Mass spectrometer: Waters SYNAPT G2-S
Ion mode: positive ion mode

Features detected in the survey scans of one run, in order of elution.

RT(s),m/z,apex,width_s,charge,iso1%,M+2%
10,181.073,5.2e2,28,-,-,-
46,244.080,3.2e3,12,-,-,-
46,277.090,2.0e3,17,-,-,-
46,268.946,1.8e3,21,-,-,-
46,157.061,1.8e3,12,-,-,-
46,263.075,1.1e3,20,-,-,-
46,219.048,1.1e3,49,-,-,-
46,168.113,1.1e3,33,-,-,-
51,213.123,2.9e3,20,-,-,-
51,128.071,2.9e3,22,-,-,-
51,132.102,2.8e3,24,-,-,-
51,175.108,2.6e3,13,-,-,-
51,227.102,2.4e3,24,-,-,-
51,170.081,2.3e3,28,-,-,-
51,231.145,2.3e3,29,-,-,-
51,186.076,2.2e3,13,-,-,-
51,126.092,2.2e3,20,-,-,-
51,110.060,2.0e3,13,-,-,-
51,173.093,1.9e3,17,-,-,-
51,197.092,1.8e3,20,-,-,-
51,173.079,1.6e3,24,-,-,-
51,147.077,1.6e3,20,-,-,-
51,228.086,1.5e3,20,-,-,-
51,155.046,1.5e3,20,-,-,-
51,158.093,1.4e3,24,-,-,-
51,159.076,1.3e3,33,-,-,-
51,155.082,1.3e3,13,-,-,-
51,280.090,1.1e3,28,-,-,-
51,173.056,1.0e3,28,-,-,-
54,142.939,2.1e3,17,-,-,-
54,154.062,1.6e3,29,-,-,-
59,404.998,3.2e3,15,-,-,-
59,132.988,2.7e3,15,-,-,-
59,150.019,1.2e3,15,-,-,-
59,224.053,1.2e3,16,-,-,-
59,184.076,1.0e3,20,-,-,-
59,145.967,7.3e2,20,-,-,-
59,296.090,6.9e2,20,-,-,-
63,180.052,3.1e3,20,-,-,-
63,230.187,3.1e3,20,-,-,-
63,349.139,2.5e3,20,-,-,-
63,185.103,2.4e3,20,-,-,-
63,240.095,2.4e3,25,-,-,-
63,172.097,2.1e3,37,-,-,-
63,350.124,1.8e3,20,-,-,-
63,230.081,1.7e3,20,-,-,-
63,197.006,1.5e3,20,-,-,-
63,332.112,1.4e3,20,-,-,-
63,229.098,1.3e3,20,-,-,-
63,222.073,1.3e3,15,-,-,-
63,354.129,1.1e3,16,-,-,-
63,202.086,8.9e2,20,-,-,-
63,235.080,8.5e2,25,-,-,-
63,144.081,6.4e2,16,-,-,-
66,276.072,2.5e3,12,-,-,-
66,171.113,2.3e3,15,-,-,-
66,331.129,1.5e3,16,-,-,-
66,124.991,1.0e3,15,-,-,-
66,236.018,6.6e2,20,-,-,-
66,333.116,6.1e2,15,-,-,-
71,157.097,2.9e3,33,-,-,-
71,194.044,2.8e3,23,-,-,-
71,261.144,2.6e3,20,-,-,-
71,112.076,2.6e3,20,-,-,-
71,230.139,1.8e3,20,-,-,-
71,231.083,1.5e3,20,-,-,-
71,268.969,1.5e3,23,-,-,-
71,255.074,1.4e3,25,-,-,-
71,129.103,1.4e3,33,-,-,-
71,111.056,1.2e3,21,-,-,-
71,163.087,1.0e3,23,-,-,-
71,168.030,8.1e2,20,-,-,-
71,224.103,7.9e2,25,-,-,-
74,367.064,2.9e3,25,1,25,-
74,269.110,2.7e3,20,-,-,-
74,184.097,2.2e3,40,-,-,-
74,442.106,2.1e3,16,-,-,-
74,167.082,1.5e3,28,-,-,-
74,121.065,1.4e3,16,-,-,-
74,267.077,1.1e3,25,-,-,-
74,225.087,3.2e2,28,-,-,-
79,136.932,2.4e3,60,-,-,-
79,151.062,2.3e3,16,-,-,-
79,193.930,6.7e2,31,-,-,-
79,311.124,6.2e2,25,-,-,-
79,153.912,4.4e2,16,-,-,-
79,347.035,4.1e2,16,-,-,-
79,215.971,3.2e2,23,-,-,-
82,108.045,2.5e3,16,-,-,-
82,185.093,2.1e3,20,-,-,-
82,185.042,2.0e3,25,-,-,-
82,110.061,1.7e3,20,-,-,-
82,261.097,1.5e3,16,-,-,-
82,253.116,1.3e3,23,-,-,-
82,273.060,1.2e3,20,-,-,-
82,141.959,4.9e2,40,-,-,-
87,250.960,1.4e3,15,-,-,-
87,140.046,9.1e2,16,-,-,-
91,359.037,2.9e3,12,-,-,-
91,199.059,1.7e3,20,-,-,-
